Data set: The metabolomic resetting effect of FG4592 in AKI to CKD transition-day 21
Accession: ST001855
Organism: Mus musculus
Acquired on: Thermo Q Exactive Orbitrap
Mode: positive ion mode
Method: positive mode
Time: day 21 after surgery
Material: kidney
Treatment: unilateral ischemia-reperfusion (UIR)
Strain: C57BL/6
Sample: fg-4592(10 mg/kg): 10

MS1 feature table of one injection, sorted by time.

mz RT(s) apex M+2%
107.1 661 4.9e5 -
128.1 661 3.4e5 -
200.2 661 2.9e5 -
137.1 661 2.2e5 -
169.1 662 2.5e5 -
200.2 664 4.1e5 -
156.1 664 3.3e5 -
141.1 664 3.2e5 -
222.1 664 2.5e5 -
136.1 665 9.0e5 -
335.2 665 7.9e5 -
194.1 665 6.5e5 -
140.1 665 6.5e5 -
317.2 665 4.9e5 -
257.2 665 4.4e5 -
190.1 665 3.9e5 -
122.1 665 2.1e5 -
158.1 667 4.7e5 -
119.1 667 2.8e5 -
287.1 667 2.6e5 -
171.1 668 2.2e6 8
178.1 668 5.9e5 -
193.1 668 3.6e5 -
206.1 668 3.0e5 -
116.1 670 2.7e6 -
137.0 670 2.4e6 -
128.1 670 9.7e5 -
301.1 670 7.3e5 -
216.2 670 6.3e5 -
160.1 670 5.6e5 -
178.1 670 4.7e5 -
158.1 670 4.5e5 -
98.1 670 3.1e5 -
149.1 670 2.2e5 -
237.2 671 3.2e5 -
200.1 671 3.1e5 -
198.2 671 2.3e5 -
248.2 673 1.3e6 -
101.1 673 1.2e6 -
112.0 673 9.4e5 -
